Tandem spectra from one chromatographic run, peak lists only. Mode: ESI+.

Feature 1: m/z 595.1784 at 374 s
155.068:53 170.093:56 171.058:56 181.087:51 188.066:100 214.077:78 231.885:54 243.120:55 259.098:49 301.152:60 302.843:53 317.115:53 351.206:45 366.147:46 367.195:56 371.164:46 372.161:45 375.194:54 495.781:59 509.277:49 537.326:61 592.384:50

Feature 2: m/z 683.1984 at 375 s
141.064:50 155.064:66 171.063:78 183.094:49 184.103:73 188.065:50 199.094:100 214.121:49 231.106:57 261.098:72 271.163:51 279.172:50 287.143:47 301.157:46 303.137:60 315.182:70 405.163:57 419.223:61 437.239:47 597.333:94 598.317:56 681.458:65

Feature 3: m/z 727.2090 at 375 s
133.091:81 155.068:82 183.061:55 187.087:57 199.093:100 213.111:64 232.085:58 287.130:52 313.182:66 321.171:55 335.160:79 335.251:58 351.127:63 357.270:70 371.161:75 389.283:57 415.279:52 416.294:55 444.916:54 453.267:57 524.120:67 656.395:69

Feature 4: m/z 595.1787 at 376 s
107.970:29 141.055:35 155.063:31 156.064:32 171.061:27 215.091:33 259.115:34 317.111:43 320.134:29 347.170:27 349.004:28 422.228:27 440.381:28 440.477:34 443.238:27 469.241:33 509.268:100 510.273:37 523.294:29 537.316:42 557.761:33 593.358:28

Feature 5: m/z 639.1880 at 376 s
156.076:56 156.080:36 171.066:34 184.104:34 185.079:37 199.095:47 215.088:48 216.094:38 222.846:32 271.151:46 287.145:88 288.154:32 360.214:45 361.181:39 363.208:45 375.193:42 382.827:32 391.195:45 517.742:31 549.360:38 553.296:100 555.289:43

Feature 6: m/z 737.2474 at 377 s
155.098:54 205.090:38 227.070:40 234.111:41 246.151:37 272.164:44 323.254:46 371.156:100 379.190:50 383.146:38 416.152:61 462.197:38 505.242:40 518.150:37 528.865:41 565.146:43 566.311:42 570.111:51 593.072:50 600.141:39 627.288:42 722.491:39

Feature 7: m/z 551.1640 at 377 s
125.863:59 127.031:65 142.057:51 155.064:54 170.092:100 179.991:65 199.092:52 200.109:68 215.082:63 217.069:49 248.201:66 285.691:60 298.157:50 300.061:51 301.140:59 303.139:95 315.186:51 425.207:57 430.938:57 465.245:69 471.784:51 549.360:55

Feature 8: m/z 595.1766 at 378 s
111.041:29 127.039:29 142.057:56 155.068:32 169.077:29 171.061:81 186.084:30 199.098:39 218.075:31 243.118:41 296.942:27 317.110:31 331.184:41 371.160:44 372.172:26 398.371:23 442.011:22 459.671:21 469.248:27 509.270:100 510.276:25 589.430:22

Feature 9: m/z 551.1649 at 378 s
127.034:43 142.056:52 156.073:23 186.084:33 199.091:45 203.205:22 215.095:29 218.073:25 228.123:23 229.096:24 238.815:26 243.116:50 247.073:23 259.128:26 371.191:29 374.299:24 376.289:23 395.473:25 425.222:57 439.233:24 465.247:100 479.268:32

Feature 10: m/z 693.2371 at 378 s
142.054:66 146.985:80 197.998:83 219.076:80 223.015:64 235.001:63 260.841:61 280.101:68 349.291:66 371.153:85 383.138:66 390.985:78 405.334:63 419.190:73 420.720:66 442.882:66 537.219:68 556.370:95 611.708:73 619.778:100 650.011:68 663.887:71

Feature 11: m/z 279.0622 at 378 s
107.085:6 107.968:6 120.104:5 121.026:26 122.027:6 147.858:2 148.170:5 148.869:3 148.999:6 149.023:100 149.085:3 149.158:4 150.025:23 151.026:6 161.947:4 165.028:6 201.048:6 236.147:3 257.138:6

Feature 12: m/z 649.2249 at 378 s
245.137:40 299.224:45 303.137:44 371.158:65 437.194:39 437.241:40 454.115:47 458.217:42 473.146:46 481.261:100 482.233:44 482.275:42 485.044:39 498.079:43 503.584:39 515.625:41 541.161:39 590.153:38 594.925:44 630.182:38 644.073:41 646.743:47

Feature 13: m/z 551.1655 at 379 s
111.040:26 127.035:38 140.076:27 142.062:35 155.064:32 156.074:26 170.099:29 171.059:32 183.102:22 186.081:21 188.065:32 199.094:49 214.123:17 215.085:58 218.077:17 271.157:42 287.147:34 303.137:39 382.149:19 465.243:100 466.239:23 479.260:19

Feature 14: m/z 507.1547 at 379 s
132.985:40 155.066:69 156.057:39 171.062:67 201.851:43 227.133:47 231.064:39 231.115:36 245.986:38 251.987:49 255.077:38 276.115:41 291.110:37 340.050:44 358.822:39 359.788:37 405.244:37 419.166:38 421.217:100 423.214:39 448.323:45 505.335:51

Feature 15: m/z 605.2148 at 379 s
128.954:69 178.116:60 184.883:66 247.039:71 250.187:83 259.028:76 301.131:59 336.203:69 348.911:71 351.220:64 377.155:66 386.997:88 437.978:100 438.224:69 439.271:71 455.236:69 483.506:60 506.917:74 531.698:86 534.648:62 548.357:62 554.396:72

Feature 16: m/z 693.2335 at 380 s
201.127:38 226.947:43 284.996:43 287.099:45 301.142:100 310.893:61 351.172:37 369.146:53 371.168:43 393.299:40 409.230:38 419.182:66 439.822:47 454.175:36 462.894:46 465.184:48 470.293:61 496.308:37 510.203:37 514.013:48 525.301:37 557.079:43

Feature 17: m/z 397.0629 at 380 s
105.070:73 106.072:43 107.086:100 111.043:50 119.081:50 120.091:56 129.058:67 133.066:30 135.081:40 145.102:50 146.077:27 159.072:33 192.942:45 194.077:35 207.099:28 207.930:41 245.895:41 269.034:41 307.143:50 310.297:46 311.283:42 340.108:50

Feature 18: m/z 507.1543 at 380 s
111.038:76 127.036:81 154.059:37 155.066:66 156.072:55 171.059:73 184.110:37 201.105:35 232.097:33 243.117:61 259.115:55 261.143:34 295.069:34 302.974:35 354.233:46 381.188:72 383.660:34 401.156:39 421.212:100 422.226:52 423.216:41 443.313:37

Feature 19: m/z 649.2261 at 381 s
140.955:100 147.991:81 168.865:70 175.029:68 197.189:66 226.955:72 234.178:77 242.920:89 263.945:94 285.126:75 319.194:75 333.169:72 335.072:72 355.215:85 365.141:81 373.160:68 419.202:77 481.228:72 519.224:75 519.990:70 589.070:72 647.501:79

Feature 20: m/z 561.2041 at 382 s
114.965:72 177.039:63 184.881:65 274.925:65 279.255:62 288.927:69 309.078:66 343.128:68 349.904:65 366.378:83 372.177:68 395.746:62 400.894:89 414.849:63 442.262:72 454.454:78 477.968:62 481.674:74 504.307:100 524.065:78 541.721:65 554.831:71

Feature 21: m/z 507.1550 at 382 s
113.054:30 155.064:55 158.004:28 171.068:28 199.128:29 224.012:29 243.131:30 253.034:30 274.118:36 287.144:32 338.140:28 344.198:30 371.156:60 381.176:29 382.196:29 397.962:32 401.201:30 421.208:100 422.225:38 423.238:34 435.657:29 503.525:28

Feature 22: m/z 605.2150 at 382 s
129.991:25 149.082:33 166.099:51 207.093:26 223.092:37 283.197:29 297.220:31 315.185:100 316.185:33 337.832:28 338.813:21 366.150:26 371.148:25 437.237:27 440.464:23 445.125:24 479.174:27 499.091:25 546.392:21 549.471:23 565.131:26 603.625:36

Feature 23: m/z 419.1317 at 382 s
127.037:55 153.055:58 156.118:40 171.063:48 202.003:47 271.225:36 291.208:31 293.133:100 293.178:57 294.064:52 295.036:6 307.142:53 330.049:53 333.175:68 344.815:30 350.355:79 355.181:21 372.211:58 376.026:34 377.150:45 390.238:49 409.765:70

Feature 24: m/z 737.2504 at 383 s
299.940:35 304.157:28 354.266:35 371.161:100 386.183:34 389.267:47 393.263:30 395.207:31 401.228:28 419.908:35 423.164:45 424.927:34 447.830:31 462.851:37 505.103:28 509.124:28 534.077:41 592.461:30 605.217:31 619.128:32 651.473:32 673.413:36

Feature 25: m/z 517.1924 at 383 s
125.160:74 161.898:56 223.030:56 239.092:56 253.069:60 267.970:51 278.043:66 291.854:60 304.060:60 349.186:100 351.194:56 409.939:72 428.961:60 431.166:57 460.324:57 479.209:56 479.802:62 497.035:56 497.377:60 501.081:53 501.228:53 511.565:62

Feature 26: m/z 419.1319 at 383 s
98.035:67 112.047:35 127.033:63 133.979:87 144.035:100 146.978:83 155.061:87 192.942:25 269.246:89 293.133:54 304.883:67 333.170:87 337.090:79 337.200:77 348.967:73 351.194:73 372.999:65 374.299:67 383.162:90 392.163:42 417.318:63

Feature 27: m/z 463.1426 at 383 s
107.964:54 147.082:68 156.074:48 171.079:56 174.072:54 188.058:53 206.892:49 215.085:54 232.191:54 246.089:52 257.084:52 277.018:68 284.911:51 290.865:62 295.079:57 315.189:53 351.071:53 377.181:51 419.141:52 419.169:100 442.329:49 460.320:52

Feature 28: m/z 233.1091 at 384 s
104.888:27 105.062:24 115.054:34 117.068:28 122.108:27 127.959:30 129.078:25 130.903:36 133.063:29 141.067:27 142.073:28 157.097:26 159.077:26 159.114:46 161.089:27 162.098:25 186.111:29 189.039:31 202.131:33 203.142:31 217.157:100 218.152:30

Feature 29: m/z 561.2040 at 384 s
182.088:54 206.847:37 216.096:44 218.243:81 220.936:69 229.976:84 283.100:31 335.138:43 341.332:49 361.212:63 371.160:57 372.169:100 393.196:56 404.965:37 405.121:50 446.731:41 475.331:46 499.314:34 501.304:49 504.482:30 535.214:54 559.416:56

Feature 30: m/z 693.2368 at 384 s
195.060:56 226.956:100 227.132:63 230.897:81 252.872:70 306.142:57 338.063:72 349.201:63 354.263:87 354.315:67 357.225:69 371.162:93 372.162:61 388.145:57 405.161:59 441.150:57 467.281:76 519.309:59 545.127:63 575.130:70 689.635:57 691.612:61

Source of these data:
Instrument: maXis
Preparation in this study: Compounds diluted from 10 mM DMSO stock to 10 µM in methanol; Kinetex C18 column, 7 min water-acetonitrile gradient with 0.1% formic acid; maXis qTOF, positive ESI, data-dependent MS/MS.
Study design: Spectral library of NIH Natural Product Library compounds, each acquired as a single pure compound at 10 µM in methanol by LC-MS/MS. There is no biological comparison; the runs serve as reference spectra.
Run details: material: natural product library compound MLS001140853; method: Bruker maXis qTOF, positive ESI, C18 reversed phase LC-MS/MS; run type: standard
Title: NIH Natural Products Library
